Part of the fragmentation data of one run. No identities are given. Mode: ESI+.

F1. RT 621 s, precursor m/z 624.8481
623.038 24
622.029 100
621.907 9
540.005 13
477.999 6
476.012 6
455.982 7
420.888 5
354.992 5
340.351 5
329.935 5
294.943 5
227.955 6
226.952 74
218.915 9
216.922 25
200.950 7
158.963 16

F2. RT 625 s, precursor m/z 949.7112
949.715 100
947.709 5
655.481 6
654.467 11
653.475 15
566.822 4
472.908 7
406.949 8
404.927 6
362.932 9
336.920 11
319.217 7
270.974 9
226.954 32
216.924 5
200.950 14
158.966 17
146.981 5

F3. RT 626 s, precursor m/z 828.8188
773.507 7
718.867 7
488.875 7
430.922 7
420.893 11
362.922 8
352.896 18
336.934 10
294.937 8
270.977 8
226.951 100
218.923 7
216.918 25
200.948 16
176.054 6
158.966 16
134.971 7
120.984 6

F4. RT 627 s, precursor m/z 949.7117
949.706 100
654.473 12
653.475 24
540.896 9
475.929 6
474.938 12
430.905 7
406.964 8
362.917 7
336.928 14
319.202 6
294.944 7
270.983 14
270.955 8
226.951 49
216.921 9
200.955 16
158.969 13

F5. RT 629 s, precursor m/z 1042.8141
964.783 9
952.823 8
838.683 10
837.655 11
781.552 8
780.565 11
634.884 11
566.898 20
498.912 25
430.915 58
362.923 40
294.935 21
270.985 11
256.960 7
226.953 100
216.922 13
200.938 8
158.969 16

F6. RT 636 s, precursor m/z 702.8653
430.909 4
362.930 7
294.938 5
227.958 4
226.950 100
185.073 4
184.073 20
158.963 24

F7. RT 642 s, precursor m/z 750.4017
712.388 27
712.278 10
711.375 60
710.380 55
710.307 10
709.379 100
709.282 14
617.547 9
616.573 22
616.530 13
270.978 23
226.952 31
226.927 20
218.899 7
216.919 11
158.963 16
147.118 7
135.003 11

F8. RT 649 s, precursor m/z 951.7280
951.737 100
656.497 14
655.490 21
654.468 9
653.480 18
472.898 8
430.910 11
420.881 10
404.899 12
362.926 26
336.914 21
270.975 28
268.954 9
226.951 57
216.927 11
200.947 34
158.967 13
135.001 11

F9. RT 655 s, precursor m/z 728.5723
686.451 8
685.460 10
685.412 21
666.477 13
662.589 11
662.507 7
661.597 55
661.465 10
660.588 100
543.455 7
542.492 13
434.307 8
270.981 7
226.951 26
216.921 7
184.070 12
158.955 10
134.996 7

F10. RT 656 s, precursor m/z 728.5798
686.430 8
685.430 17
683.596 4
682.582 13
662.593 25
662.542 11
662.487 4
661.598 43
661.463 6
660.589 100
660.416 4
543.487 4
226.956 12
218.921 6
200.954 10
184.074 10
158.963 4
146.986 4

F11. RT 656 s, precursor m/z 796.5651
794.526 6
792.525 10
730.531 6
663.599 8
662.600 11
661.594 48
660.590 100
660.443 7
614.480 7
542.498 9
511.250 12
510.265 10
430.902 6
362.927 7
226.937 9
158.965 13
146.983 6
135.003 8

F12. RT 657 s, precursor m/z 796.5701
794.534 8
793.528 8
792.501 6
731.550 9
731.519 8
667.477 6
663.603 5
662.604 16
661.596 54
661.501 8
660.590 100
660.499 14
542.492 7
510.259 6
270.978 6
226.952 21
158.965 8
146.985 12

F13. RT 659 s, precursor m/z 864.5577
794.508 6
793.553 11
661.568 6
661.488 6
660.583 17
542.485 5
512.241 5
510.264 6
474.939 6
430.905 5
362.899 5
354.901 5
256.959 7
226.952 100
200.951 8
158.965 65
158.934 6
134.012 5

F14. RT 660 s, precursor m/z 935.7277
935.730 30
933.705 8
661.590 7
660.585 7
655.497 6
431.938 4
430.911 12
379.904 5
362.931 16
345.298 3
295.944 6
294.939 24
256.956 7
227.945 4
226.951 100
226.897 4
158.965 19
146.980 6

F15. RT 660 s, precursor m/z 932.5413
793.478 4
792.540 7
667.507 4
662.616 5
661.594 4
660.595 10
655.484 5
566.894 4
540.866 4
512.256 4
464.931 4
362.934 9
294.939 4
270.982 7
227.964 5
226.952 100
158.964 27
146.980 6

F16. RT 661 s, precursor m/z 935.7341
935.735 23
933.678 5
932.723 5
661.588 6
660.581 8
464.210 4
447.896 4
430.910 6
430.855 5
362.927 13
362.879 5
336.919 4
294.940 12
270.973 7
227.959 7
226.951 100
226.903 11
158.968 13

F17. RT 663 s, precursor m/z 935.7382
933.756 12
933.689 10
798.517 7
661.602 6
660.575 13
566.900 7
474.947 7
430.917 15
362.931 8
362.863 6
317.212 6
294.935 14
270.968 14
226.950 100
158.964 16
158.932 7
135.002 9
122.985 6

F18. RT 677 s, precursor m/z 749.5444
749.551 100
727.564 4
614.945 4
478.284 5
430.929 4
408.966 5
406.919 4
310.999 5
270.979 30
255.980 4
226.955 33
226.924 8
184.074 12
158.961 8
135.001 11
134.966 4

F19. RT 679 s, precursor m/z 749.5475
749.548 100
746.560 5
745.471 3
544.990 3
479.240 3
421.210 3
338.966 4
277.972 3
272.037 4
270.975 18
270.941 5
226.948 13
200.955 6
175.028 3
134.998 10
124.954 3

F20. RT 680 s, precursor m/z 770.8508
430.910 5
362.923 15
294.933 7
226.949 100
158.965 12

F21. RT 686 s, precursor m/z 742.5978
677.625 9
676.599 7
675.615 39
675.573 34
674.602 100
671.617 15
670.608 6
336.932 14
336.903 11
270.975 17
266.964 6
226.953 37
200.952 47
200.924 6
184.076 8
158.962 9
158.943 8
135.003 9

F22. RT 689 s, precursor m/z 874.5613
808.508 5
807.575 7
806.550 8
748.510 8
747.513 10
706.512 7
702.853 7
670.637 8
625.544 6
623.502 9
463.851 6
430.946 6
362.925 10
270.968 7
226.952 100
158.963 45
146.984 24
146.947 7

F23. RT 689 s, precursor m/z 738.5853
736.622 11
735.526 6
674.598 36
672.591 9
671.611 48
671.529 8
670.608 100
670.495 7
561.287 6
396.927 9
294.936 8
270.977 7
246.106 6
229.006 6
226.953 39
197.978 8
158.965 12
135.007 6

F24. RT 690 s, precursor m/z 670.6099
670.610 100
362.922 4
312.282 3
294.939 4
226.952 18
158.976 4
158.950 4

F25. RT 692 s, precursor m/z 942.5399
939.773 6
938.735 5
808.579 4
806.584 12
747.481 5
706.635 6
670.618 8
623.479 6
498.874 7
447.926 5
446.885 5
430.913 9
362.933 12
298.003 5
270.988 5
226.951 100
226.905 5
158.963 23

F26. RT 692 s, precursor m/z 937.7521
937.766 18
935.748 11
934.759 7
934.659 11
670.601 9
657.522 12
498.890 7
460.886 7
430.908 11
362.926 17
362.891 8
335.226 8
294.949 9
270.972 7
226.950 100
218.925 10
216.922 10
158.956 12

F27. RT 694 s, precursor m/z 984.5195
782.547 6
781.560 27
781.504 8
780.557 31
721.469 9
644.594 7
598.484 6
498.904 6
430.909 10
362.927 10
294.939 8
270.975 10
243.948 6
227.956 10
226.951 100
200.950 8
158.964 28
146.983 11

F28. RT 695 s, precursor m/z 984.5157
782.540 8
781.562 22
780.553 40
780.482 19
732.895 6
722.498 6
721.468 7
645.572 6
544.895 6
362.907 8
294.938 21
270.974 18
228.959 9
227.957 11
226.953 100
158.965 25
158.935 7
146.981 11

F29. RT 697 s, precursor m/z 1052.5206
781.542 15
781.508 15
780.551 32
780.497 11
721.464 9
644.613 9
598.483 10
597.501 7
566.864 10
515.862 7
430.911 16
362.925 17
294.927 7
227.943 7
226.951 100
200.955 9
158.969 14
146.974 8

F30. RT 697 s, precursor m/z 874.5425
871.784 8
807.510 13
806.571 15
748.480 7
674.599 7
670.609 8
623.499 17
601.512 9
464.966 6
430.916 14
420.883 7
362.932 10
270.979 12
226.952 100
226.913 15
200.957 11
158.963 36
146.984 21

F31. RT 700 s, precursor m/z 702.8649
430.911 4
362.930 13
294.939 5
227.953 4
226.950 100
184.078 6
158.965 36

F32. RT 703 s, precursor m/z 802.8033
799.721 10
799.638 5
799.589 7
747.497 7
670.597 5
623.507 9
623.450 7
430.913 9
393.885 5
362.937 10
362.885 7
270.980 7
226.952 100
184.894 6
158.964 33
147.005 6
146.985 12
120.994 5

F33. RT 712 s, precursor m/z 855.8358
515.897 6
430.897 11
362.934 17
336.918 8
314.990 7
312.043 10
311.937 10
294.956 6
270.973 15
243.944 21
227.951 9
226.953 100
200.956 7
176.062 7
158.964 10
146.978 6
135.006 9
134.984 8

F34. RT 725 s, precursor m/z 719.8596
378.922 7
362.924 13
348.993 6
314.989 6
312.041 10
310.925 9
294.934 10
268.969 7
244.975 7
243.948 46
242.935 7
230.877 7
226.953 100
200.956 9
176.057 10
175.954 7
158.964 36
107.970 6

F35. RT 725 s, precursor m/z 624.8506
623.047 17
622.996 28
622.036 100
621.926 9
558.004 5
539.998 16
477.987 7
475.982 7
420.899 6
415.973 6
373.967 5
270.956 5
226.949 39
226.893 8
218.915 7
216.927 21
200.959 15
158.965 23

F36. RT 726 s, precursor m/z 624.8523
623.034 23
622.031 100
558.018 13
540.009 15
477.999 5
475.984 14
415.974 8
393.977 10
331.958 7
287.942 5
226.953 39
218.914 6
216.923 41
216.895 13
200.952 14
158.966 30
158.928 7
135.006 8

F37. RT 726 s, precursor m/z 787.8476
784.594 4
720.650 4
510.250 5
294.936 5
244.981 4
243.939 11
226.950 39
216.925 4
185.074 13
184.073 100
184.015 5
158.961 4
124.996 4

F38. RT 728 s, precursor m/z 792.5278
725.555 16
721.478 10
667.487 13
666.492 23
543.504 15
542.488 20
511.256 22
510.258 100
362.904 9
352.871 11
336.922 14
243.943 15
226.951 45
216.922 21
200.950 29
184.072 21
158.965 15
146.980 29

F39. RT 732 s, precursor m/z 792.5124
792.515 100
790.506 5
726.562 13
725.546 20
667.492 9
666.474 31
597.490 5
543.493 9
542.486 25
512.250 12
511.265 29
510.260 100
336.925 5
226.952 18
200.950 12
184.072 12
158.965 7
146.982 24

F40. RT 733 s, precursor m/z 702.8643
430.905 3
362.924 11
294.938 4
227.953 3
226.950 100
184.072 58
158.964 18

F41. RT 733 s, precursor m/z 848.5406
782.564 10
781.552 41
780.554 100
725.553 7
722.475 25
721.477 42
666.476 7
598.489 21
597.480 46
576.501 9
575.497 20
542.493 6
430.916 10
362.927 12
226.952 46
200.947 6
158.965 18
146.983 45

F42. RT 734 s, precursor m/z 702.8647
430.915 5
362.926 11
294.940 4
227.954 4
226.951 100
184.073 50
158.964 21

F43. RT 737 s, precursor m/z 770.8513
498.904 4
488.272 4
430.915 13
362.925 19
294.934 7
227.953 5
226.951 100
226.890 3
200.954 4
184.073 8
184.046 3
158.965 15
148.006 3

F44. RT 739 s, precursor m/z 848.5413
782.561 14
781.555 48
781.491 15
780.549 100
780.440 16
722.479 35
721.484 49
721.365 16
599.475 11
598.477 22
597.484 86
575.516 19
575.491 21
575.440 10
306.894 10
226.951 79
158.962 15
146.981 87

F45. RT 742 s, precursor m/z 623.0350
623.029 97
558.018 33
540.984 11
540.008 100
539.866 7
477.985 35
475.994 23
457.963 7
455.985 14
415.968 21
413.971 17
411.985 7
393.972 39
351.955 10
333.938 7
331.948 16
289.949 9
287.958 7

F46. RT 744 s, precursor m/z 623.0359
623.033 81
558.018 42
540.998 13
540.005 100
477.988 43
475.996 26
457.981 7
455.984 23
415.977 10
413.980 19
393.971 28
373.964 8
352.940 6
351.962 7
333.947 6
331.947 10
329.961 6
248.975 6

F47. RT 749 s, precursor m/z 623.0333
623.029 92
558.020 33
541.012 13
540.006 100
478.993 5
477.992 40
475.992 22
457.988 9
455.985 17
415.970 14
413.972 14
393.970 21
353.945 7
351.960 10
331.951 13
290.926 5
289.943 11
269.939 9

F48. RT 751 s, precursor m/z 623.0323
623.033 100
558.019 31
541.006 10
540.006 94
477.988 38
475.996 19
457.984 10
455.981 14
415.969 14
413.978 15
393.971 22
353.956 5
351.961 9
349.971 4
331.954 9
291.934 5
289.943 6
287.944 5

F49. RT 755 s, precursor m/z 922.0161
922.017 100
803.232 5
785.259 5
653.386 7
622.027 10
303.143 6
301.137 30
168.945 8

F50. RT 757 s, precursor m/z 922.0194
922.017 100
722.679 6
711.930 5
711.612 4
708.501 4
668.915 5
668.157 4
622.020 9
302.144 6
301.142 18

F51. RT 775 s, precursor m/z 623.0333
623.034 85
558.016 31
541.009 11
540.007 100
478.986 5
477.988 40
475.992 24
457.984 7
455.987 21
415.971 17
413.977 19
395.965 5
393.968 22
353.953 5
351.959 9
331.955 11
289.942 6
287.945 6

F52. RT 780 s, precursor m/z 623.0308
623.029 87
558.017 36
541.010 12
540.006 100
477.990 41
475.993 22
457.983 7
455.986 20
415.971 15
413.976 16
393.968 24
353.955 6
351.963 9
333.944 5
331.952 13
290.930 5
289.944 8
274.930 5

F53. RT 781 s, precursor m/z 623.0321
623.033 100
558.017 41
541.009 12
540.004 100
477.989 45
475.992 28
457.982 8
455.986 23
415.970 15
413.975 16
393.971 28
353.955 6
351.960 13
331.953 14
291.937 6
289.944 8
287.947 8
269.937 6

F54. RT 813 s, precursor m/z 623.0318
623.031 88
558.016 34
541.009 13
540.006 100
477.990 42
475.993 23
457.985 7
455.986 20
415.971 17
413.976 18
395.970 5
393.967 21
373.967 5
351.957 10
331.951 11
289.944 9
287.946 6
125.992 5

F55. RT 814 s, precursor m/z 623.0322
623.032 87
559.013 5
558.015 34
541.004 11
540.006 100
477.989 33
475.993 24
457.980 5
455.989 22
415.971 13
413.978 16
393.969 22
353.954 6
351.957 9
331.955 11
329.953 5
289.945 7
125.990 5

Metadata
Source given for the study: animalia
MS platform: maXis
Preparation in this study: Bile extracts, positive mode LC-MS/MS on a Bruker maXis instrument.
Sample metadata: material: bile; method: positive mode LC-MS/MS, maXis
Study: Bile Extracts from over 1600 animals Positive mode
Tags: Bile Acids, Animals, Bile Salts
